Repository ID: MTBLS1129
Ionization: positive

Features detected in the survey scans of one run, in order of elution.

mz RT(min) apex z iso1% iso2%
288.200 1.20 7.5e3 - - -
215.092 1.21 7.1e3 - - -
236.070 1.22 1.8e4 - - -
236.073 1.25 1.9e4 - - -
154.990 1.25 7.8e3 - - -
268.103 1.25 5.7e3 - - -
110.008 1.29 1.6e4 - - -
162.008 1.31 6.4e3 - - -
323.680 1.33 7.7e3 2 32 -
257.979 1.34 1.3e4 - - -
232.927 1.34 7.1e3 - - -
236.073 1.36 2.0e4 - - -
255.945 1.36 1.1e4 - - -
279.092 1.36 5.7e3 - - -
289.926 1.37 6.1e3 - - -
322.054 1.45 1.9e4 1 11 8
259.170 1.46 5.9e3 - - -
368.051 1.46 1.3e4 - - -
135.030 1.47 1.3e4 - - -
371.051 1.47 1.1e4 - - -
193.003 1.47 6.1e3 - - -
220.999 1.48 2.4e4 - - -
119.035 1.48 7.9e3 - - -
559.392 1.48 7.2e3 - - -
269.086 1.48 5.8e3 - - -
159.027 1.48 1.4e4 - - -
412.076 1.48 1.0e4 - - -
229.155 1.48 7.6e3 - - -
429.068 1.48 7.1e3 - - -
482.999 1.48 5.8e3 1 18 -
88.953 1.52 2.0e4 - - -
141.000 1.52 1.7e4 - - -
198.941 1.52 1.4e4 - - -
375.198 1.52 1.2e4 - - -
77.040 1.52 1.2e4 - - -
285.103 1.52 1.2e4 - - -
299.046 1.52 1.0e4 - - -
197.173 1.52 9.2e3 - - -
100.113 1.52 8.7e3 - - -
88.024 1.52 8.4e3 - - -
231.908 1.52 6.9e3 - - -
151.035 1.52 6.3e3 - - -
491.832 1.52 6.2e3 - - -
297.925 1.52 6.1e3 - - -
279.092 1.53 5.4e3 - - -
279.096 1.56 5.5e3 - - -
236.073 1.56 1.8e4 - - -
158.961 1.58 5.0e3 - - -
255.000 1.59 4.9e3 - - -
195.961 1.59 4.8e3 - - -
173.078 1.66 1.1e4 - - -
274.965 1.67 5.0e3 - - -
290.944 1.69 1.2e4 - - -
290.086 1.69 7.7e3 - - -
236.070 1.70 1.9e4 - - -
306.061 1.70 4.8e3 - - -
255.000 1.71 5.2e3 - - -
273.955 1.71 2.6e4 - - -
220.023 1.71 1.3e4 - - -
160.987 1.72 1.6e4 - - -
79.018 1.72 1.2e4 - - -
185.022 1.72 1.0e4 - - -
118.123 1.72 9.7e3 - - -
187.056 1.72 1.3e4 - - -
203.034 1.74 2.1e4 - - -
108.537 1.75 5.1e3 - - -
387.709 1.76 1.6e4 2 37 -
406.681 1.76 8.7e3 2 34 -
334.027 1.76 5.8e3 2 26 -
134.117 1.77 1.9e4 1 6 -
291.050 1.77 1.1e4 - - -
159.027 1.77 8.7e3 - - -
250.080 1.77 6.3e3 - - -
309.168 1.78 5.7e3 - - -
290.944 1.79 1.1e4 - - -
453.120 1.80 5.7e3 1 21 -
472.742 1.81 6.1e3 2 44 -
285.667 1.82 2.5e4 2 29 -
570.324 1.82 2.3e4 1 27 5
304.639 1.82 1.1e4 2 27 -
315.496 1.82 8.5e3 - - -
592.305 1.82 9.6e3 1 26 -
614.285 1.82 8.5e3 1 30 -
417.203 1.82 8.5e3 2 39 -
316.690 1.82 7.7e3 2 36 -
206.631 1.82 6.8e3 2 22 -
159.076 1.82 5.7e3 - - -
297.106 1.82 5.3e3 - - -
349.513 1.83 1.5e4 3 51 -
192.065 1.83 9.2e3 1 11 -
523.765 1.83 8.4e3 2 50 -
362.159 1.83 5.4e3 3 52 -
146.060 1.84 5.9e3 - - -
209.090 1.84 5.2e3 - - -
603.259 1.85 1.7e4 1 22 -
167.012 1.85 8.7e3 - - -
321.107 1.85 1.1e4 2 30 -
370.139 1.86 1.0e4 2 38 -
389.238 1.86 7.3e3 1 21 -
323.180 1.86 5.3e3 2 42 -
366.702 1.86 5.1e3 - - -
349.712 1.86 9.1e3 2 41 -
701.319 1.86 4.8e3 1 38 -
280.674 1.87 8.1e3 2 36 -
560.336 1.87 6.0e3 1 28 -
271.670 1.87 5.0e3 - - -
630.083 1.87 2.3e4 1 19 8
653.109 1.87 2.0e4 - - -
346.033 1.87 2.0e4 - - -
542.067 1.87 1.7e4 1 14 -
327.059 1.87 1.7e4 - - -
355.036 1.87 1.6e4 2 22 -
112.050 1.87 1.4e4 - - -
413.203 1.87 1.3e4 1 35 -
136.062 1.87 1.2e4 - - -
668.029 1.87 9.9e3 - - -
334.519 1.87 6.2e3 - - -
560.341 1.87 6.1e3 - - -
388.008 1.87 5.5e3 2 28 -
338.048 1.87 5.0e3 - - -
691.062 1.87 4.9e3 - - -
450.231 1.87 4.9e3 2 53 -
558.280 1.87 4.7e3 2 64 -
293.112 1.88 8.8e3 - - -
395.228 1.88 6.9e3 2 47 -
278.071 1.88 5.1e3 - - -
152.056 1.88 2.6e4 - - -
354.030 1.88 1.5e4 2 39 -
460.246 1.88 9.7e3 2 43 -
454.181 1.88 6.6e3 - - -
335.057 1.88 6.2e3 - - -
550.115 1.88 5.1e3 - - -
669.104 1.89 2.8e4 1 20 -
479.580 1.89 1.1e4 2 38 -
310.177 1.89 7.7e3 1 23 -
498.552 1.89 6.7e3 2 43 -
416.730 1.89 2.3e4 2 33 -
716.390 1.89 2.1e4 1 29 -
263.071 1.89 1.7e4 - - -
738.370 1.89 1.0e4 1 31 -
435.701 1.89 8.4e3 2 46 -
832.449 1.89 6.9e3 - - -
267.136 1.89 6.7e3 - - -
358.701 1.89 6.6e3 - - -
707.048 1.89 6.1e3 1 35 -
263.068 1.90 1.7e4 - - -
556.270 1.90 8.7e3 - - -
294.145 1.90 7.2e3 - - -
267.133 1.90 6.6e3 - - -
254.161 1.90 6.2e3 - - -
131.049 1.90 1.3e4 - - -
234.059 1.90 1.2e4 1 21 -
188.068 1.90 1.1e4 - - -
654.096 1.90 8.9e3 - - -
245.061 1.90 7.6e3 - - -
286.574 1.90 6.6e3 - - -
233.552 1.90 4.8e3 - - -
91.054 1.91 2.4e4 1 7 -
572.137 1.91 2.3e4 - - -
119.072 1.91 2.2e4 - - -
267.029 1.91 1.5e4 - - -
204.034 1.91 1.3e4 - - -
93.069 1.91 1.2e4 1 10 -
534.190 1.91 1.2e4 1 29 -
77.038 1.91 1.1e4 - - -
302.000 1.91 1.1e4 1 12 -
453.063 1.91 9.0e3 - - -
391.094 1.91 8.0e3 - - -
117.056 1.91 7.4e3 - - -
388.086 1.91 7.2e3 - - -
621.332 1.91 6.6e3 1 33 -
467.078 1.91 5.0e3 - - -
333.992 1.91 1.3e4 - - -
281.113 1.92 7.5e3 - - -
627.355 1.92 6.1e3 - - -
573.143 1.93 8.8e3 - - -
589.138 1.93 8.2e3 - - -
414.269 1.93 8.0e3 1 22 -
572.338 1.93 5.8e3 - - -
314.184 1.93 5.3e3 2 40 -
379.230 1.93 5.9e3 - - -
306.051 1.93 5.8e3 - - -
402.236 1.93 5.2e3 - - -
379.728 1.93 5.1e3 2 65 -
461.726 1.93 4.9e3 - - -
479.289 1.94 2.4e4 2 53 -
336.069 1.94 1.5e4 - - -
179.129 1.94 1.4e4 2 23 -
298.115 1.94 8.5e3 - - -
465.273 1.94 7.8e3 2 51 -
476.266 1.94 7.4e3 - - -
490.783 1.94 6.6e3 - - -
480.286 1.94 5.8e3 - - -
207.640 1.94 5.7e3 2 22 -
617.204 1.94 5.5e3 - - -
567.277 1.94 5.5e3 - - -
611.309 1.94 5.4e3 - - -
494.263 1.94 1.1e4 2 61 -
943.551 1.94 8.4e3 1 47 -
285.169 1.95 8.7e3 2 53 -
491.259 1.95 8.4e3 2 52 -
331.195 1.95 5.7e3 1 23 -
423.216 1.95 5.3e3 2 52 -
276.477 1.95 5.2e3 - - -
502.246 1.95 4.9e3 - - -
285.667 1.95 4.9e3 - - -
325.168 1.96 1.4e4 3 47 -
382.220 1.96 7.4e3 3 49 -
319.492 1.96 5.6e3 3 59 -
240.102 1.96 1.2e4 - - -
364.705 1.96 7.9e3 1 23 -
458.727 1.96 5.6e3 2 55 -
327.659 1.96 5.6e3 - - -
236.073 1.96 5.5e3 - - -
309.674 1.96 4.8e3 - - -
134.117 1.97 6.0e3 - - -
402.892 1.97 5.7e3 - - -
220.023 1.97 5.3e3 - - -
412.248 1.97 5.2e3 - - -
289.511 1.97 5.1e3 - - -
348.847 1.97 1.2e4 3 47 -
351.699 1.97 7.2e3 - - -
522.764 1.97 4.7e3 2 59 -
305.086 1.98 1.6e4 - - -
257.979 1.98 8.5e3 - - -
515.317 1.98 8.0e3 1 33 -
263.596 1.98 7.1e3 - - -
465.706 1.98 6.9e3 - - -
393.724 1.98 5.6e3 2 45 -
487.241 1.99 2.2e4 2 44 -
408.222 1.99 2.0e4 2 39 -
498.230 1.99 1.7e4 2 50 -
350.704 1.99 9.8e3 2 43 -
203.034 1.99 8.5e3 - - -
430.203 1.99 8.3e3 - - -
506.218 1.99 7.3e3 2 47 -
443.723 1.99 6.3e3 - - -
427.194 1.99 6.2e3 - - -
973.464 1.99 4.8e3 - - -
370.204 1.99 1.6e4 3 63 -
419.215 1.99 4.7e3 - - -
316.672 2.00 7.2e3 2 36 -
554.804 2.00 4.7e3 - - -
384.204 2.00 6.5e3 2 43 -
446.239 2.00 5.2e3 2 44 -
504.776 2.01 1.6e4 2 52 -
578.782 2.01 1.5e4 2 54 -
515.767 2.01 9.0e3 2 49 -
399.175 2.01 5.4e3 - - -
529.309 2.01 5.2e3 1 34 -
357.215 2.01 5.1e3 - - -
490.760 2.01 5.0e3 2 43 -
497.767 2.01 1.8e4 2 54 -
377.523 2.01 1.7e4 3 57 -
565.779 2.01 1.4e4 2 56 -
557.795 2.01 1.1e4 2 58 -
414.732 2.01 9.4e3 - - -
508.759 2.01 8.9e3 - - -
516.742 2.01 6.5e3 - - -
576.770 2.01 6.4e3 2 60 -
584.756 2.01 6.2e3 2 61 -
587.761 2.01 6.1e3 - - -
486.779 2.01 5.7e3 - - -
403.880 2.01 5.4e3 - - -
433.756 2.01 5.2e3 2 44 -
568.788 2.01 4.9e3 - - -
426.190 2.02 1.7e4 - - -
198.942 2.02 1.6e4 - - -
336.195 2.02 1.3e4 - - -
194.154 2.02 1.1e4 - - -
280.099 2.02 9.1e3 - - -
231.908 2.02 7.0e3 - - -
337.199 2.02 5.6e3 - - -
374.877 2.02 1.4e4 3 59 -
381.699 2.02 1.2e4 2 33 -
348.137 2.02 8.2e3 - - -
657.321 2.02 7.2e3 1 41 -
236.073 2.02 5.0e3 - - -
272.676 2.03 7.4e3 - - -
353.189 2.03 7.1e3 - - -
405.202 2.03 7.0e3 - - -
426.570 2.03 5.3e3 3 81 -
434.729 2.03 5.1e3 - - -
394.219 2.04 2.3e4 2 37 -
809.410 2.04 1.7e4 1 38 -
787.427 2.04 1.2e4 1 36 -
831.392 2.04 1.1e4 1 34 -
315.184 2.04 1.1e4 2 51 -
185.022 2.04 9.7e3 - - -
427.191 2.04 7.7e3 - - -
413.192 2.04 7.0e3 2 48 -
310.170 2.04 5.8e3 - - -
275.797 2.04 5.8e3 - - -
386.682 2.04 5.2e3 - - -
272.163 2.04 5.3e3 - - -
470.740 2.04 4.8e3 2 52 -
518.263 2.05 8.9e3 2 51 -
70.013 2.05 4.8e3 - - -
201.123 2.05 5.9e3 - - -
247.128 2.06 1.6e4 - - -
402.235 2.06 9.0e3 - - -
687.338 2.06 8.1e3 1 35 -
432.902 2.06 7.7e3 3 71 -
411.194 2.06 7.3e3 2 40 -
472.241 2.06 6.5e3 - - -
376.171 2.06 5.4e3 - - -
322.193 2.06 1.2e4 2 35 -
257.975 2.06 8.1e3 - - -
302.172 2.06 7.2e3 1 26 -
643.378 2.06 5.6e3 1 36 -
330.190 2.06 5.0e3 2 50 -
665.354 2.06 4.9e3 1 32 -
243.133 2.07 2.0e4 - - -
286.175 2.07 5.0e3 - - -
367.679 2.07 7.4e3 - - -
539.797 2.08 1.7e4 2 54 -
372.852 2.08 5.1e3 - - -
395.905 2.08 8.8e3 3 75 -
628.257 2.08 6.0e3 - - -
318.165 2.08 5.2e3 - - -
299.149 2.08 4.8e3 - - -
442.188 2.09 5.0e3 3 42 -
331.195 2.09 6.8e3 2 43 -
242.148 2.09 6.1e3 - - -
404.212 2.09 6.1e3 2 33 -
446.261 2.09 5.5e3 - - -
408.714 2.10 1.0e4 2 50 -
394.730 2.10 9.8e3 2 43 -
427.687 2.10 9.1e3 2 41 -
440.214 2.10 8.7e3 2 54 -
416.289 2.10 5.5e3 - - -
316.186 2.10 8.2e3 1 25 -
257.975 2.10 7.6e3 - - -
320.856 2.10 7.1e3 3 62 -
375.204 2.10 5.8e3 - - -
383.025 2.10 5.0e3 - - -
279.168 2.11 2.6e4 2 35 -
221.656 2.11 1.0e4 2 27 -
344.603 2.11 2.1e4 2 25 -
650.250 2.11 1.3e4 1 28 -
203.139 2.11 7.9e3 - - -
688.196 2.11 6.4e3 - - -
672.231 2.11 6.2e3 1 30 -
363.577 2.11 5.1e3 - - -
557.328 2.11 4.9e3 1 39 -
361.887 2.11 4.8e3 - - -
436.752 2.12 5.2e3 2 65 -
682.313 2.12 1.8e4 3 109 -
366.699 2.12 1.3e4 - - -
367.202 2.12 1.2e4 - - -
409.994 2.12 7.7e3 - - -
521.473 2.12 7.1e3 2 74 -
438.190 2.12 6.8e3 - - -
291.506 2.12 5.7e3 - - -
410.193 2.12 5.4e3 - - -
512.738 2.13 1.5e4 - - -
521.726 2.13 8.7e3 - - -
409.793 2.13 7.3e3 - - -
659.327 2.13 7.2e3 - - -
643.957 2.13 6.9e3 3 97 -
694.960 2.13 6.0e3 3 114 -
489.936 2.13 2.7e4 3 80 -
367.955 2.13 2.7e4 - - -
281.151 2.13 2.0e4 - - -
233.149 2.13 1.7e4 - - -
367.197 2.13 1.1e4 - - -
377.689 2.13 9.8e3 2 36 -
334.112 2.13 8.6e3 - - -
734.394 2.13 8.2e3 2 75 -
189.122 2.13 7.3e3 - - -
301.699 2.13 6.4e3 - - -
502.583 2.13 6.0e3 3 69 -
384.115 2.14 2.3e4 - - -
349.720 2.14 1.2e4 2 41 -
255.945 2.14 1.1e4 - - -
327.161 2.14 6.7e3 - - -
315.719 2.14 5.7e3 - - -
252.074 2.14 5.0e3 - - -
456.243 2.15 7.7e3 - - -
439.177 2.15 6.5e3 2 30 -
653.322 2.15 5.8e3 - - -
237.125 2.15 5.0e3 - - -
450.262 2.15 1.8e4 2 44 -
128.019 2.15 1.7e4 - - -
425.174 2.15 1.5e4 2 44 -
811.390 2.15 1.2e4 1 33 -
407.210 2.15 1.2e4 - - -
283.785 2.15 8.8e3 - - -
833.370 2.15 8.8e3 1 36 -
461.251 2.15 6.8e3 2 35 -
239.966 2.15 5.0e3 - - -
398.885 2.16 1.4e4 3 53 -
478.268 2.16 1.3e4 - - -
201.123 2.16 1.1e4 - - -
475.733 2.16 9.5e3 2 61 -
239.639 2.16 8.4e3 - - -
417.718 2.16 7.4e3 2 40 -
278.153 2.16 5.8e3 - - -
543.317 2.16 5.0e3 - - -
315.530 2.16 4.8e3 3 42 -
